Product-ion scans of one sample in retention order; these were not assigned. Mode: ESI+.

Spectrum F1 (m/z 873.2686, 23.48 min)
Low (<10%) at m/z 160.1317, 303.2139, 320.2151, 396.2557, 489.4218, 644.7343, 806.7788, 826.6086.
Mid (10-40%) at m/z 310.2825.
High (>40%) at m/z 309.2797.

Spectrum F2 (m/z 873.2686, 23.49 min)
Low (<10%) at m/z 745.5743, 812.8212, 814.5681, 836.8831.
Mid (10-40%) at m/z 310.3035, 788.2136, 813.5756, 815.6165, 826.9102, 828.8862, 855.1056, 855.7949, 856.7437.
High (>40%) at m/z 309.2736.

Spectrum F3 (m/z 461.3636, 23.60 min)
Low (<10%) at m/z 113.1246, 401.1908, 403.2373, 452.8128.
Mid (10-40%) at m/z 85.0781, 99.0604, 148.9973, 307.1451, 321.1433, 443.2218.
High (>40%) at m/z 141.0766, 155.1007, 289.0710, 303.0992.

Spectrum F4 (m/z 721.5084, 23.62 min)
Mid (10-40%) at m/z 387.2115, 633.0980, 636.3625, 637.2286, 664.1092, 675.5765, 677.3271, 678.3866, 685.5644, 702.9559.
High (>40%) at m/z 661.4399, 663.3254, 703.5997, 704.5138.

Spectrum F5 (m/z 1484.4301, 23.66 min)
High (>40%) at m/z 663.3058, 863.8091, 923.7565, 933.7755, 1171.9939, 1214.0087, 1278.5465, 1348.1348, 1369.8975, 1381.4293, 1382.0724, 1399.1359, 1441.9371, 1454.2433.

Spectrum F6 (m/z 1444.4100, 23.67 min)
Low (<10%) at m/z 341.1419, 1385.7607.
Mid (10-40%) at m/z 354.9985, 356.1707, 429.1277, 430.0964, 431.0507, 503.0735, 503.9979, 505.1341, 1392.4810, 1407.2987.
High (>40%) at m/z 1408.5160, 1409.2546.

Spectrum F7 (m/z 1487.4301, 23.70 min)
Mid (10-40%) at m/z 377.1001, 905.1915, 907.2765, 994.7670, 1132.8711, 1311.0243, 1321.6785, 1402.8727, 1450.2913, 1471.3942.
High (>40%) at m/z 1402.0001, 1425.1232, 1428.1163, 1444.8455.

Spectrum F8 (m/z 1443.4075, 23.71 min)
Low (<10%) at m/z 325.0592.
Mid (10-40%) at m/z 341.1112, 355.1375, 356.1116, 430.1501, 503.0192, 872.8792, 1340.8624, 1385.8287, 1404.5774, 1405.8121.
High (>40%) at m/z 429.0720, 1407.2961, 1408.3264.

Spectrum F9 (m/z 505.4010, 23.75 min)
Low (<10%) at m/z 253.0088, 281.1071, 282.9828, 298.8959, 320.1844, 332.4125, 419.9892, 420.9455.
Mid (10-40%) at m/z 417.2259, 445.1285, 447.1146, 487.3723, 488.3610.
High (>40%) at m/z 496.9974.

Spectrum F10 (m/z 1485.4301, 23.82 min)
Mid (10-40%) at m/z 969.2914, 1123.3585, 1138.1067, 1233.2479, 1301.8121, 1383.9452, 1400.5525, 1422.7793, 1426.7848, 1451.1324, 1455.3898, 1468.2650.
High (>40%) at m/z 1396.1077, 1467.6621.

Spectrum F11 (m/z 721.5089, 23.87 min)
Mid (10-40%) at m/z 194.0955.
High (>40%) at m/z 94.9240, 119.9286, 177.8191, 295.1111, 357.1508, 362.1606, 371.1639, 373.1188, 383.1649, 387.1374, 407.8967, 518.0994, 671.8656.

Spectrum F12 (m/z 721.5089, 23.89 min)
Mid (10-40%) at m/z 337.2631, 373.1320, 531.4875, 561.3822, 591.3992, 637.2514, 662.1894, 663.1579, 685.4401, 712.1265.
High (>40%) at m/z 636.3887, 661.3637, 703.4765, 704.5605.

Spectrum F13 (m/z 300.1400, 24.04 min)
Low (<10%) at m/z 106.1069, 150.1722, 199.0671, 227.2806, 237.2605, 254.1536, 258.8806.
Mid (10-40%) at m/z 240.0628, 241.0323, 245.0380, 264.2750, 265.1620.
High (>40%) at m/z 282.2259, 283.2030.

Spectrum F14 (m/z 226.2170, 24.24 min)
Low (<10%) at m/z 136.1453, 152.1476, 155.1749, 180.0843, 184.1854, 193.1916, 209.1844.
Mid (10-40%) at m/z 123.0711, 168.1696, 208.2422.
High (>40%) at m/z 100.1261, 141.1780, 166.1672, 167.1623.

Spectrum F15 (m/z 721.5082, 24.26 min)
Mid (10-40%) at m/z 397.3429, 571.1305, 592.6646, 636.4361, 637.1389, 647.6205, 658.6285, 662.6824, 663.5433, 704.5850.
High (>40%) at m/z 661.3882, 685.5515, 702.9636, 703.6494.

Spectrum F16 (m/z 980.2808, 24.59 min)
Mid (10-40%) at m/z 147.0662, 282.0525, 342.0196, 356.0715, 360.0298, 415.0389.
High (>40%) at m/z 149.0454, 221.0850, 225.0436, 281.0521, 299.0625, 341.0188, 355.0708, 359.0300.

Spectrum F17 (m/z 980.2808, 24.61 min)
Mid (10-40%) at m/z 147.0662, 207.0332, 239.0959, 285.0106, 400.9857.
High (>40%) at m/z 149.0454, 221.0851, 225.0437, 281.0521, 299.0624, 341.0188, 355.0710, 359.0297, 415.0381.

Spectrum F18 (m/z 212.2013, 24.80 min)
Low (<10%) at m/z 57.9479, 113.1508, 114.1446, 124.1332, 176.0019, 184.1072.
Mid (10-40%) at m/z 126.1667, 195.1142.
High (>40%) at m/z 100.1216, 141.1847, 152.1899, 153.1800, 194.1466, 212.1973.

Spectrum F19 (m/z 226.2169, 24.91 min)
Low (<10%) at m/z 122.1624, 136.1563, 180.1877, 185.0627, 192.1099.
Mid (10-40%) at m/z 140.1462, 150.1934, 169.2019, 209.2293.
High (>40%) at m/z 141.1201, 166.1084, 167.1716, 168.1460, 208.1375.

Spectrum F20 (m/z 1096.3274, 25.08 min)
Low (<10%) at m/z 707.5005, 763.6174, 785.5830.
Mid (10-40%) at m/z 947.5267, 1012.6646, 1037.2405, 1037.9720, 1039.4617, 1062.0192, 1074.9841, 1078.0625, 1078.8898.
High (>40%) at m/z 1061.2380, 1079.8978.

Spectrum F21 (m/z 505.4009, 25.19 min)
Low (<10%) at m/z 252.9690, 283.0363, 377.6607, 420.2126, 421.2051, 445.9096, 448.1165, 469.2546.
Mid (10-40%) at m/z 445.1219, 447.2188, 487.4301, 488.3377.
High (>40%) at m/z 497.1588, 505.4073.

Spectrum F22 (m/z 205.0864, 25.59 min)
Mid (10-40%) at m/z 98.8670, 106.1462, 113.1030, 120.0823, 144.0037, 147.0045, 163.1131, 177.0913, 177.1683.
High (>40%) at m/z 205.0859.

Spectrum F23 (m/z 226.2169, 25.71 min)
Low (<10%) at m/z 87.0248, 122.0389, 129.1545, 142.1747, 143.1740, 170.1848, 185.0814, 193.1794, 194.1213, 209.2524.
Mid (10-40%) at m/z 180.1971, 208.1650.
High (>40%) at m/z 141.1237, 166.0921.

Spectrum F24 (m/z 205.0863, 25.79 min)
Mid (10-40%) at m/z 125.0857.
High (>40%) at m/z 205.0868.

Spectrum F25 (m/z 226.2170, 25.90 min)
Low (<10%) at m/z 122.1366, 140.1715, 169.1656, 184.2391, 185.0773.
Mid (10-40%) at m/z 72.1001, 150.1948, 155.2020, 168.1956, 208.2208.
High (>40%) at m/z 86.0804, 100.0788, 141.1458, 166.2031.

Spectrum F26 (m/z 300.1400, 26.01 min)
Low (<10%) at m/z 131.0560, 168.1658, 180.9808, 185.0116, 194.0142, 196.1641, 212.2108, 243.0213, 266.2787.
Mid (10-40%) at m/z 245.2203, 257.0752, 283.2162.
High (>40%) at m/z 282.2079.

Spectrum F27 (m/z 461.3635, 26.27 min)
Low (<10%) at m/z 149.0248, 401.2124, 403.2879, 443.3394, 452.8752.
Mid (10-40%) at m/z 85.0722, 307.1653, 321.1470, 461.3658.
High (>40%) at m/z 99.0786, 141.0856, 155.1419, 289.1432, 303.1000.

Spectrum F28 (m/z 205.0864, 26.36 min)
Mid (10-40%) at m/z 159.1173.
High (>40%) at m/z 205.0862.

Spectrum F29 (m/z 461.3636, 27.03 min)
Low (<10%) at m/z 83.0661, 148.9955, 401.2172, 403.2007, 443.3117, 452.8373.
Mid (10-40%) at m/z 85.1061, 307.1557, 321.1466.
High (>40%) at m/z 99.0784, 141.0916, 155.0983, 289.0676, 303.1002.

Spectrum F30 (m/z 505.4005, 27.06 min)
Low (<10%) at m/z 267.1867, 301.2264, 371.0903, 392.7508, 446.3362, 448.4277, 463.4084.
Mid (10-40%) at m/z 445.2399, 447.3962, 488.4130, 497.4668.
High (>40%) at m/z 253.1442, 487.3956, 496.8258.

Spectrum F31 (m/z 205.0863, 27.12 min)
Mid (10-40%) at m/z 161.1291.
High (>40%) at m/z 205.0867.

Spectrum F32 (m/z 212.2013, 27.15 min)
Low (<10%) at m/z 83.0830, 122.1003, 127.1671, 136.1725, 138.1609, 155.1496, 169.1625, 170.1714, 184.1256.
Mid (10-40%) at m/z 126.1120, 194.1660, 195.1938.
High (>40%) at m/z 141.1171, 152.1691.

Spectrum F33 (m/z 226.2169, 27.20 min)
Low (<10%) at m/z 143.0439, 155.1143, 180.2059, 191.1531, 193.0346.
Mid (10-40%) at m/z 72.0995, 140.1823, 169.1739, 184.1329, 209.1351.
High (>40%) at m/z 141.1001, 166.1436, 167.1557, 208.1374.

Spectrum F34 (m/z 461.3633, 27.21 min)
Low (<10%) at m/z 83.0936, 113.0614, 149.0042, 288.0100, 403.3124, 443.3728.
Mid (10-40%) at m/z 85.1090, 307.1488, 321.1802.
High (>40%) at m/z 99.1066, 141.0884, 155.1192, 289.1197, 303.0918.

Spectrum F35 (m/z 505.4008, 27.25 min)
Low (<10%) at m/z 269.2576, 271.0896, 421.2950, 443.2971, 448.2451, 463.2234.
Mid (10-40%) at m/z 252.9729, 445.2323, 447.2382, 487.3431, 488.3549, 497.4842.
High (>40%) at m/z 496.8142, 505.4002.

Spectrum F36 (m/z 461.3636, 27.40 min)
Low (<10%) at m/z 83.0833, 149.0483, 401.1281, 403.1396, 443.2907, 452.8242.
Mid (10-40%) at m/z 307.1832, 321.1743, 461.3680.
High (>40%) at m/z 99.0670, 141.1200, 155.1347, 289.0498, 303.1147.

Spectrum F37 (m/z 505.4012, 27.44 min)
Low (<10%) at m/z 175.2233, 269.0855, 421.2432, 461.2485, 475.2811, 495.9141.
Mid (10-40%) at m/z 253.1550, 445.2466, 446.0971, 447.3329, 487.4731, 488.4326, 499.6563.
High (>40%) at m/z 497.0695.

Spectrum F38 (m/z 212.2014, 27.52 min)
Low (<10%) at m/z 111.1376, 137.1781, 140.1319, 142.1066, 166.1981, 171.1137.
Mid (10-40%) at m/z 123.0794, 153.1971, 170.1042, 194.0837, 195.1693.
High (>40%) at m/z 72.0822, 141.0816, 152.0963.

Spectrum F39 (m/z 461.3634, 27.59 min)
Low (<10%) at m/z 83.1061, 113.0863, 148.9735, 302.2759, 403.1241.
Mid (10-40%) at m/z 85.0837, 307.1640, 321.2168, 443.2605.
High (>40%) at m/z 99.0838, 141.1520, 155.1387, 289.0861, 303.1666.

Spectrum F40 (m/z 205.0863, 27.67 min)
Mid (10-40%) at m/z 150.9301.
High (>40%) at m/z 205.0867.

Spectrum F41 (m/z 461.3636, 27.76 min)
Low (<10%) at m/z 83.1167, 302.2233, 401.1069, 443.1866, 452.8201.
Mid (10-40%) at m/z 85.1054, 148.9670, 321.1370.
High (>40%) at m/z 99.0628, 141.0675, 155.1059, 289.0351, 303.1375, 307.1601.

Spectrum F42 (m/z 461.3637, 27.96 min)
Low (<10%) at m/z 83.0985, 113.1462, 148.9950, 443.4807, 452.8004.
Mid (10-40%) at m/z 85.0555, 307.1649, 321.1707, 461.3627.
High (>40%) at m/z 99.0599, 141.0999, 155.0994, 289.1044, 303.0597.

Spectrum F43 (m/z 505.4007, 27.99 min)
Low (<10%) at m/z 282.9601, 407.1844, 411.3851, 420.0141, 428.3896, 448.1949, 464.3282.
Mid (10-40%) at m/z 252.9099, 445.2463, 447.1642, 487.4212, 488.4252.
High (>40%) at m/z 497.1091, 505.3960.

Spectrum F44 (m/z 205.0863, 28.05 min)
Mid (10-40%) at m/z 91.9650.
High (>40%) at m/z 205.0865.

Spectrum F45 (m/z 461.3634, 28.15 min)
Low (<10%) at m/z 113.0312, 401.1376, 403.2158, 452.9589.
Mid (10-40%) at m/z 85.0794, 148.9958, 307.1537, 321.1577, 443.2108.
High (>40%) at m/z 99.0528, 141.1137, 155.1905, 289.1288, 303.2065.

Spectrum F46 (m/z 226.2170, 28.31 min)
Low (<10%) at m/z 155.1907, 184.1938.
Mid (10-40%) at m/z 123.1251, 150.1436, 168.2144, 169.2145, 208.1564, 209.2447.
High (>40%) at m/z 86.1023, 100.1352, 141.1419, 166.1187, 167.1643, 226.2130.

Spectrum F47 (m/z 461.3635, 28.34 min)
Low (<10%) at m/z 401.2556, 403.0765, 443.4287, 444.3465, 453.0205.
Mid (10-40%) at m/z 85.1223, 149.0397, 307.1590, 321.1650.
High (>40%) at m/z 99.0710, 141.0784, 155.1171, 289.0685, 303.0933.

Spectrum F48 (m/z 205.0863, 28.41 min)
Mid (10-40%) at m/z 163.1120.
High (>40%) at m/z 205.0863.

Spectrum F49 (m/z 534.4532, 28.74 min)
Mid (10-40%) at m/z 186.1014, 385.1908, 449.1676, 453.1504, 461.2877, 474.3134, 475.3084, 493.0658, 499.1649, 525.3003.
High (>40%) at m/z 476.1933, 477.1366, 516.4141, 517.3427.

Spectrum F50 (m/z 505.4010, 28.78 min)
Low (<10%) at m/z 279.2096, 362.7007, 370.8098, 420.0697, 421.0443, 445.1102, 461.2903, 462.0693, 469.5083.
Mid (10-40%) at m/z 447.0244, 487.3179, 488.2299, 497.3943.
High (>40%) at m/z 496.7724.

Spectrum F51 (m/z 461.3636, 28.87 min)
Low (<10%) at m/z 83.1072, 149.0352, 401.2417, 443.2602, 452.7645.
Mid (10-40%) at m/z 85.1000, 307.1498, 321.2367, 403.1097.
High (>40%) at m/z 99.0628, 141.1123, 155.1485, 289.0941, 303.0629.

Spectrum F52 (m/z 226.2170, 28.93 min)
Low (<10%) at m/z 127.1571, 155.1937, 169.1400, 184.1749, 184.9897.
Mid (10-40%) at m/z 123.1525, 208.1492, 209.1976.
High (>40%) at m/z 86.1200, 100.1085, 141.1196, 166.0609, 167.1376, 168.1668.

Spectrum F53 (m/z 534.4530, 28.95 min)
Low (<10%) at m/z 186.0839, 419.2266, 449.1669, 452.9777, 474.3080, 499.4179, 528.4161.
Mid (10-40%) at m/z 385.2553, 475.2484, 476.2683, 477.2025, 516.4672, 517.3537.
High (>40%) at m/z 534.4596.

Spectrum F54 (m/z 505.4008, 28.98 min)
Low (<10%) at m/z 241.0779, 253.0052, 298.8778, 320.2225, 361.8995, 417.2202, 431.4882, 448.1203.
Mid (10-40%) at m/z 445.0915, 446.2716, 447.2219, 487.4330, 488.3081.
High (>40%) at m/z 496.9670.

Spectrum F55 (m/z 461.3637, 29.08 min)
Low (<10%) at m/z 149.0486, 401.1584.
Mid (10-40%) at m/z 83.0996, 321.1639, 403.2820, 443.2324, 452.8451.
High (>40%) at m/z 85.0864, 99.0962, 141.0790, 155.1074, 289.1388, 303.1443, 307.1673.

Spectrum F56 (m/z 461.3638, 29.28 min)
Low (<10%) at m/z 83.0919, 149.0231, 288.2711, 452.9430.
Mid (10-40%) at m/z 85.1005, 307.1771, 321.1824, 403.1580, 443.2989.
High (>40%) at m/z 99.1010, 141.1232, 155.1178, 289.1278, 303.1272.

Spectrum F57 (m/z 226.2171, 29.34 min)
Low (<10%) at m/z 127.1575, 150.1863, 155.1687, 180.1716, 184.1932.
Mid (10-40%) at m/z 72.0491, 168.1876, 169.1785, 208.1975, 209.2332.
High (>40%) at m/z 86.0964, 100.1086, 141.1028, 166.0888.

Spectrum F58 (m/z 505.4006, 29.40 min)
Low (<10%) at m/z 253.1049, 328.9107, 388.8579, 420.9813, 431.2075, 461.2766.
Mid (10-40%) at m/z 420.0015, 445.2042, 446.1388, 447.2122, 448.1138, 487.2839, 488.3698.
High (>40%) at m/z 497.0988.

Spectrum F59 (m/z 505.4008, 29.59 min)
Low (<10%) at m/z 387.1960, 428.0573, 446.3066, 447.8881, 462.4355.
Mid (10-40%) at m/z 253.0240, 420.9332, 445.2011, 447.0967, 469.4713, 487.2993, 488.2405, 497.5032.
High (>40%) at m/z 496.8596.

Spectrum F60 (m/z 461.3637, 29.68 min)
Low (<10%) at m/z 113.1408, 401.1981, 443.3078, 452.8993.
Mid (10-40%) at m/z 148.9935, 307.1358, 321.1156, 403.1276.
High (>40%) at m/z 85.1139, 99.0442, 141.0995, 155.1098, 289.1525, 303.1113.

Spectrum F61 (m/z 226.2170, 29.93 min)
Low (<10%) at m/z 58.0169, 127.1576, 152.1375, 155.1484, 180.1560, 184.1308, 185.0989.
Mid (10-40%) at m/z 123.1409, 168.1878, 208.2423, 209.1761.
High (>40%) at m/z 141.1542, 166.0722, 167.1588.

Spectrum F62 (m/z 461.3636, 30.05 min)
Low (<10%) at m/z 83.0584, 148.9893, 401.1218, 443.2356, 452.8063.
Mid (10-40%) at m/z 85.0885, 99.0420, 307.2012, 321.2195, 402.9909.
High (>40%) at m/z 141.0992, 155.0978, 289.0793, 303.0616.

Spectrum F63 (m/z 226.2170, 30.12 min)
Low (<10%) at m/z 136.1105, 180.0961, 184.2018, 185.0648, 192.2219, 193.2067.
Mid (10-40%) at m/z 72.1007, 123.1480, 168.2070, 208.2050.
High (>40%) at m/z 100.1102, 141.1017, 166.1014, 167.1512.

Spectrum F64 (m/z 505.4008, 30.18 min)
Low (<10%) at m/z 305.1328, 428.3308.
Mid (10-40%) at m/z 253.0567, 420.1017, 421.0603, 446.3223, 447.2345, 469.3722, 488.3670, 499.7807.
High (>40%) at m/z 445.1973, 487.4428, 496.9120, 497.5544.

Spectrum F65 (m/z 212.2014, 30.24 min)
Mid (10-40%) at m/z 122.0828, 123.0584, 126.1336, 127.1470, 154.1738, 155.1212, 166.2062, 169.1866, 170.2108, 194.1771, 195.1823.
High (>40%) at m/z 100.1184, 141.1136, 153.1489.

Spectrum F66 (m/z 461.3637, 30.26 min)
Low (<10%) at m/z 149.0248, 302.1193, 401.0964, 443.2057, 452.8260.
Mid (10-40%) at m/z 85.0813, 99.0854, 307.1571, 321.2298, 403.0440.
High (>40%) at m/z 141.0956, 155.1002, 289.0557, 303.1796.

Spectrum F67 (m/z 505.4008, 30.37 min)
Low (<10%) at m/z 252.9626, 320.1148, 414.9079, 420.1388, 421.1566, 446.1130, 462.2516, 463.2095, 464.2617.
Mid (10-40%) at m/z 445.1643, 447.1699, 487.3589, 488.2824.
High (>40%) at m/z 497.0562.

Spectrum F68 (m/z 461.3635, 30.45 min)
Low (<10%) at m/z 83.0737, 149.0486, 401.1260, 443.3529, 452.8629.
Mid (10-40%) at m/z 85.1080, 307.1819, 321.1517, 403.1603.
High (>40%) at m/z 99.0680, 141.1008, 155.1179, 289.1185, 303.1141.

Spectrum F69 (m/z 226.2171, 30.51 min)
Low (<10%) at m/z 126.1560, 127.1399, 140.1655, 150.1854, 155.1407, 169.1681, 180.1641, 184.1968.
Mid (10-40%) at m/z 168.2075, 208.2344.
High (>40%) at m/z 100.1376, 166.0774, 167.1495, 226.2197.

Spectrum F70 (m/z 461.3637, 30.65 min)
Low (<10%) at m/z 83.1083, 401.2442, 443.2605, 452.9552.
Mid (10-40%) at m/z 85.0845, 99.0839, 149.0009, 307.1696, 321.1779, 403.1988.
High (>40%) at m/z 141.1006, 155.1211, 289.0720, 303.1009.

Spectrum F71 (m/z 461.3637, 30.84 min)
Low (<10%) at m/z 83.0426, 113.1467.
Mid (10-40%) at m/z 85.1187, 149.0566, 307.1886, 321.1859, 403.1828, 443.2876, 452.7283.
High (>40%) at m/z 99.0869, 141.0856, 155.0838, 289.0871, 303.1594.

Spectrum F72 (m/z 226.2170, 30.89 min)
Low (<10%) at m/z 136.1132, 155.1459, 180.1680, 184.2194, 184.9655.
Mid (10-40%) at m/z 72.1030, 123.1020, 168.2019, 208.1540.
High (>40%) at m/z 86.1116, 100.1366, 141.1740, 166.1065, 167.1814.

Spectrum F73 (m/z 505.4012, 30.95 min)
Low (<10%) at m/z 221.1709, 253.0420, 319.8197, 385.1475, 420.1523, 421.0884, 446.1955, 448.1107, 463.1916.
Mid (10-40%) at m/z 445.2191, 447.1208, 487.3329, 488.1664.
High (>40%) at m/z 497.0051.

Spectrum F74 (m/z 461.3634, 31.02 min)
Low (<10%) at m/z 83.0976, 401.2130, 452.8903.
Mid (10-40%) at m/z 148.9744, 321.1471, 403.1962, 443.3564.
High (>40%) at m/z 85.0809, 99.1124, 141.1081, 155.0799, 289.0714, 303.0822, 307.1335.

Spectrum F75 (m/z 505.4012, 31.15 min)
Low (<10%) at m/z 253.1042, 373.3192, 387.2046, 420.0504, 421.1795, 429.4666, 437.1467, 448.4269.
Mid (10-40%) at m/z 445.2679, 447.3795, 487.3853, 488.3519.
High (>40%) at m/z 496.9632, 505.4030.

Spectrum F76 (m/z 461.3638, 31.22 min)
Low (<10%) at m/z 83.1106, 148.9827, 452.8759.
Mid (10-40%) at m/z 85.0971, 99.1069, 307.1958, 321.1900, 401.1025, 403.1363, 443.3580.
High (>40%) at m/z 141.1179, 155.1174, 289.1426, 303.1147.

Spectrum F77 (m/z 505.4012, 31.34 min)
Low (<10%) at m/z 253.0240, 387.2531, 389.2194, 417.3477, 420.0374, 421.0443, 437.1045, 463.0651, 464.1201, 488.3621.
Mid (10-40%) at m/z 445.1986, 447.1509, 487.3557.
High (>40%) at m/z 497.0702.

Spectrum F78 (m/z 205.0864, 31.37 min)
Mid (10-40%) at m/z 161.8763.
High (>40%) at m/z 205.0864.

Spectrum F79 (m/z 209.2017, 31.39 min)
Low (<10%) at m/z 151.0986, 163.0748, 164.9716, 166.1558, 189.9462.
Mid (10-40%) at m/z 100.1217, 153.1036, 192.1919.
High (>40%) at m/z 139.1042, 149.0538, 152.1270, 167.0796, 182.2072, 191.0795.

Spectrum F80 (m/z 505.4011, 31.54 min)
Low (<10%) at m/z 253.0138, 373.0092, 392.2343, 431.2546, 446.2604, 459.3801, 464.5022.
Mid (10-40%) at m/z 320.1009, 445.2083, 447.2026, 448.1601, 487.3195, 488.4000.
High (>40%) at m/z 497.0803.

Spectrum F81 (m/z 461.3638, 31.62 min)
Low (<10%) at m/z 401.2483, 443.4372, 452.9121.
Mid (10-40%) at m/z 83.0915, 85.0796, 149.0715, 307.1760, 321.1588, 403.2283.
High (>40%) at m/z 99.0554, 141.0775, 155.1008, 289.0554, 303.1698.

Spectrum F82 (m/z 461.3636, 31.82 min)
Low (<10%) at m/z 83.0532, 148.9813, 401.1975, 443.3232, 452.9014.
Mid (10-40%) at m/z 85.0872, 307.1513, 321.2537, 403.1668.
High (>40%) at m/z 99.0697, 141.1193, 155.1083, 289.0846, 303.1416.

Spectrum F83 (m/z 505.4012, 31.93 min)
Low (<10%) at m/z 252.9961, 421.1060, 423.1689, 461.2761.
Mid (10-40%) at m/z 371.1337, 387.3889, 445.1250, 446.2614, 447.2525, 487.3334, 488.2238, 497.4323.
High (>40%) at m/z 496.8226, 505.4075.

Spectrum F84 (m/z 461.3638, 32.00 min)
Low (<10%) at m/z 83.0721, 401.1141, 452.8461.
Mid (10-40%) at m/z 85.0760, 99.0858, 149.0090, 307.1374, 321.2547, 403.1724, 443.2110.
High (>40%) at m/z 141.1112, 155.0980, 289.0603, 303.0943.

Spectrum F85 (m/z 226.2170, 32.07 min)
Low (<10%) at m/z 126.0971, 127.1685, 155.2045, 165.1500, 184.1610, 209.2000.
Mid (10-40%) at m/z 123.0822, 150.1911, 208.1299.
High (>40%) at m/z 86.1199, 100.1111, 141.1602, 166.1879, 167.1590.

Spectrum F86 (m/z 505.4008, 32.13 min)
Low (<10%) at m/z 282.9844, 417.1792, 423.2766, 446.2374, 447.9874, 460.4101, 463.2458, 464.2093.
Mid (10-40%) at m/z 320.1295, 445.1673, 447.2398, 487.3986, 488.3515.
High (>40%) at m/z 497.0248.

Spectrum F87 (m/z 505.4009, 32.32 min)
Low (<10%) at m/z 371.2058, 389.2776, 418.2501, 419.8468, 420.8464, 446.1427, 461.4581, 477.2289, 486.4447.
Mid (10-40%) at m/z 445.3103, 447.2583, 487.3273, 488.4083.
High (>40%) at m/z 496.8928.

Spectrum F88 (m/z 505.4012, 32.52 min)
Low (<10%) at m/z 355.2297, 363.2514, 389.1187, 419.9066, 421.0370, 446.0515, 448.2533, 469.1987.
Mid (10-40%) at m/z 445.3466, 447.2865, 487.3257, 488.2951.
High (>40%) at m/z 497.0718, 505.4026.

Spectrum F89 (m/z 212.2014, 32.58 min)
Low (<10%) at m/z 58.0188, 140.1250, 170.1933, 180.1823.
Mid (10-40%) at m/z 123.1244, 127.1462, 152.1889, 153.1759, 154.1633, 194.1786, 195.1979.
High (>40%) at m/z 72.1045, 86.0982, 141.1104.

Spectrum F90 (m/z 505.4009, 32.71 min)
Low (<10%) at m/z 320.0950, 387.2263, 417.1563, 419.8877, 421.0967, 423.0760, 446.3955, 475.0764, 488.3625.
Mid (10-40%) at m/z 445.1544, 447.1001, 487.3698.
High (>40%) at m/z 497.0594, 505.3936.

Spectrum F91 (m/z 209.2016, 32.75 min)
Low (<10%) at m/z 109.1430, 113.1221, 151.1591, 168.0391, 190.1726.
Mid (10-40%) at m/z 124.1144, 153.1203, 166.1748, 192.2343.
High (>40%) at m/z 149.0292, 167.0452, 182.1827, 191.0840, 209.2010.

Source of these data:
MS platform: LTQ Velos ETD
Run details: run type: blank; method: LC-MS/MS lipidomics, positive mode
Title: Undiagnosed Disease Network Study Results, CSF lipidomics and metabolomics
